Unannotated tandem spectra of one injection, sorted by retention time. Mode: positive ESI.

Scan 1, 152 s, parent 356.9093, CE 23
58.362, 73%
58.807, 77%
64.980, 71%
69.157, 100%
87.673, 84%
88.734, 73%
89.850, 74%
112.635, 72%
129.237, 66%
137.686, 76%
138.342, 72%
229.202, 70%
264.524, 76%

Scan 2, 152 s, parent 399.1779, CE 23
56.357, 2%
59.211, 2%
83.566, 3%
90.627, 2%
102.419, 2%
115.295, 2%
118.324, 2%
126.782, 2%
202.066, 3%
212.057, 2%
399.178, 100%

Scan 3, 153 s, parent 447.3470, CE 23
56.015, 89%
84.092, 87%
94.027, 84%
354.872, 87%
392.434, 93%
429.146, 100%

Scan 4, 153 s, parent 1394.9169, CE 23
149.034, 82%
490.298, 87%
716.871, 77%
803.872, 100%
812.374, 87%
1134.300, 80%
1193.879, 80%
1265.828, 97%

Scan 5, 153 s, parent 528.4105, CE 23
56.075, 80%
59.836, 83%
67.847, 79%
102.242, 72%
126.336, 75%
127.794, 68%
139.628, 68%
161.425, 86%
204.206, 70%
261.359, 100%
426.834, 69%

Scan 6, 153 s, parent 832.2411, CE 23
114.957, 8%
202.089, 15%
221.084, 13%
239.095, 17%
250.177, 8%
281.051, 10%
299.061, 20%
313.224, 8%
355.070, 100%
366.833, 8%
429.090, 13%
632.373, 8%
718.266, 8%
773.276, 8%

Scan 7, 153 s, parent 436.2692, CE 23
60.017, 98%
91.863, 91%
124.165, 92%
153.903, 100%

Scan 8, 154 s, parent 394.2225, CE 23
54.082, 84%
67.094, 86%
88.978, 94%
98.075, 82%
217.863, 100%
234.790, 93%
269.774, 89%
358.161, 82%

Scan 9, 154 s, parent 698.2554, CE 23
193.797, 46%
210.106, 42%
221.084, 57%
239.094, 90%
295.103, 61%
369.122, 100%

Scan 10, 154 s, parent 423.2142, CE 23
62.949, 8%
79.952, 9%
117.030, 7%
130.946, 7%
173.057, 7%
216.771, 7%
305.341, 10%
337.337, 7%
423.214, 100%

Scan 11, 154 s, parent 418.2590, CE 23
54.552, 91%
60.554, 79%
62.537, 81%
97.879, 79%
102.498, 87%
181.696, 94%
230.093, 92%
245.270, 83%
336.458, 100%

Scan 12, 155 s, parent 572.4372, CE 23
71.086, 50%
92.768, 54%
92.806, 55%
107.925, 58%
116.223, 47%
202.089, 100%

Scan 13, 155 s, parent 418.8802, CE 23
108.041, 93%
108.058, 90%
136.827, 92%
174.028, 96%
211.878, 89%
239.928, 100%
287.020, 84%
381.794, 97%

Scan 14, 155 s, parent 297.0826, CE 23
55.586, 82%
60.993, 86%
63.177, 92%
83.820, 89%
102.490, 82%
104.619, 100%
116.299, 91%
141.733, 96%
225.649, 94%
245.380, 83%

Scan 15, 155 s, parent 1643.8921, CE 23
157.040, 54%
202.089, 100%
238.729, 46%
361.576, 58%
463.420, 52%
486.897, 49%

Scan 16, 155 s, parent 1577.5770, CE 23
158.518, 58%
166.658, 52%
191.025, 58%
202.089, 100%
324.348, 64%
619.411, 61%
811.232, 62%
1398.034, 68%

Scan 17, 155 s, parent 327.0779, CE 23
51.030, 27%
103.906, 28%
133.071, 27%
160.864, 23%
171.223, 27%
234.107, 25%
327.078, 100%

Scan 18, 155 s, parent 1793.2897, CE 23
177.795, 88%
273.861, 98%
307.654, 100%
411.224, 84%
893.971, 87%

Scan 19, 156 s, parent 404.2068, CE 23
55.896, 100%
107.082, 86%
113.003, 90%
123.870, 85%
149.852, 98%
284.126, 98%
359.013, 99%

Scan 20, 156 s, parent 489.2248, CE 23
87.988, 6%
89.084, 8%
89.980, 7%
91.042, 7%
322.384, 7%
361.722, 8%
396.067, 7%
453.825, 7%
471.389, 8%
489.225, 100%

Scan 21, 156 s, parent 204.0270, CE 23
137.097, 15%
140.882, 15%
204.027, 100%

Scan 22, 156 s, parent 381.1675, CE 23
109.943, 7%
161.928, 6%
187.970, 7%
280.321, 6%
312.859, 12%
381.167, 100%

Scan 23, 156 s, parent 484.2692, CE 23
79.023, 27%
287.110, 31%
390.239, 28%
484.275, 100%

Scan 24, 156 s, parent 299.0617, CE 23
140.018, 42%
148.050, 40%
244.227, 43%
264.971, 40%
299.062, 100%

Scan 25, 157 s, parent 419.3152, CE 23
56.373, 95%
77.036, 91%
107.934, 83%
110.199, 89%
112.473, 96%
118.619, 92%
129.779, 97%
132.786, 92%
158.351, 90%
306.499, 100%
332.277, 89%

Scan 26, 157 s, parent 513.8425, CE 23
74.100, 100%
211.069, 85%
366.749, 98%
457.507, 88%
505.230, 83%

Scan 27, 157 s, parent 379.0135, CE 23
61.079, 90%
73.919, 98%
109.047, 97%
134.117, 98%
259.737, 100%
360.726, 97%
379.015, 86%

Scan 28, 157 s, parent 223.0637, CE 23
112.933, 13%
130.008, 13%
223.063, 100%

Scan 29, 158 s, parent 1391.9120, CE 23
202.089, 100%
253.465, 68%
528.464, 48%
766.554, 60%

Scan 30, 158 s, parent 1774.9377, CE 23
186.127, 81%
201.901, 83%
201.914, 78%
218.326, 94%
356.063, 90%
665.501, 100%
846.668, 95%

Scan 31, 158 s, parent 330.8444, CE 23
102.878, 60%
144.874, 61%
202.089, 100%
271.311, 76%

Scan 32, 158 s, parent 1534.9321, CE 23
158.299, 53%
195.933, 49%
202.089, 100%
215.195, 52%
231.669, 73%
380.860, 55%
422.094, 56%
426.022, 61%
468.674, 57%
609.510, 54%
684.060, 63%
758.415, 63%
840.580, 56%
1284.395, 61%

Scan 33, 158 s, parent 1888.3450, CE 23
213.280, 80%
240.412, 80%
257.353, 87%
999.505, 99%
1205.111, 96%
1812.345, 100%

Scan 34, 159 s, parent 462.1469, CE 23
63.092, 84%
75.042, 100%
126.965, 76%
140.813, 88%
154.082, 82%
214.008, 85%
228.938, 79%

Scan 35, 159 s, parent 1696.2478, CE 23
168.340, 77%
189.537, 84%
193.519, 84%
365.542, 87%
407.371, 95%
477.596, 90%
575.927, 84%
760.993, 95%
1084.141, 92%
1409.461, 100%

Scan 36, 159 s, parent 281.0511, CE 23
52.045, 27%
65.048, 25%
74.074, 27%
114.047, 27%
167.974, 24%
232.001, 27%
252.876, 28%
258.178, 25%
278.280, 27%
281.051, 100%

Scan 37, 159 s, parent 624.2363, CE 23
197.202, 83%
338.868, 81%
361.447, 86%
445.912, 100%
467.896, 93%
567.812, 91%

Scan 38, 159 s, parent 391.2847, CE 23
52.999, 81%
81.013, 88%
117.022, 94%
206.146, 93%
229.287, 100%

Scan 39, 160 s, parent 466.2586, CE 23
78.091, 96%
90.962, 91%
153.927, 96%
182.935, 100%
226.925, 98%

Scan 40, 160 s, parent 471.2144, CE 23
84.060, 27%
87.924, 21%
102.112, 22%
388.804, 19%
471.215, 100%

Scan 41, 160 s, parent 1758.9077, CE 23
160.425, 84%
197.984, 86%
201.110, 80%
316.400, 90%
630.412, 97%
1604.538, 100%

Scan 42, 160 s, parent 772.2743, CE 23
80.948, 100%
118.005, 55%
377.374, 58%
398.230, 59%
556.995, 58%
748.282, 60%

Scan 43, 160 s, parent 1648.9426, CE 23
156.362, 80%
186.776, 80%
219.363, 86%
284.497, 84%
707.163, 96%
896.211, 100%
1028.096, 86%

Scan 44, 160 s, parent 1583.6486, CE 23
187.118, 78%
316.028, 100%
517.495, 89%
540.693, 84%
580.109, 96%
1534.280, 87%

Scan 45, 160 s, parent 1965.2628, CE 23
155.511, 88%
163.381, 89%
202.863, 82%
211.041, 77%
222.442, 77%
239.582, 87%
247.957, 84%
330.484, 85%
466.393, 85%
552.080, 85%
768.380, 91%
936.370, 90%
1109.106, 88%
1229.944, 100%
1810.721, 94%

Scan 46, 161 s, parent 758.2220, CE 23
149.045, 8%
167.056, 10%
221.085, 14%
223.065, 4%
225.043, 8%
239.095, 25%
281.051, 24%
295.104, 8%
299.062, 100%
341.018, 8%
355.070, 41%
359.029, 38%
415.036, 39%
429.089, 67%
503.107, 62%
665.968, 5%
758.224, 11%

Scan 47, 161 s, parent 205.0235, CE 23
69.929, 9%
88.978, 12%
129.081, 9%
205.023, 100%

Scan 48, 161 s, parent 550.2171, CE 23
94.864, 77%
101.900, 81%
103.919, 97%
223.020, 98%
238.111, 98%
269.122, 99%
293.269, 100%

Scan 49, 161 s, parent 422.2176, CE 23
56.901, 87%
74.045, 82%
110.971, 82%
130.921, 83%
231.171, 100%
282.158, 82%

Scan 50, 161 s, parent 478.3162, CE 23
61.008, 85%
88.978, 100%
104.021, 89%
152.138, 83%
390.421, 79%

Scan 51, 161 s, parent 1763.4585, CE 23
171.671, 74%
177.087, 77%
185.219, 75%
196.596, 79%
220.212, 100%
225.407, 74%
269.473, 72%
574.409, 90%
1475.355, 98%

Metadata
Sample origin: Homo sapiens
Instrument: Thermo Orbitrap Exploris 240
Time: 48 hours post infection
Strain: HFF-hTERT fibroblasts
Material: cultured fibroblast cells
Treatment: HCMV infection (TB40/E-GFP)
Sample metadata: chromatography: Reversed phase; Phenomenex Kinetex C18 (100 x 2.1mm,2.6um); sample source: Primary human fibroblast cells (HFF)
Project: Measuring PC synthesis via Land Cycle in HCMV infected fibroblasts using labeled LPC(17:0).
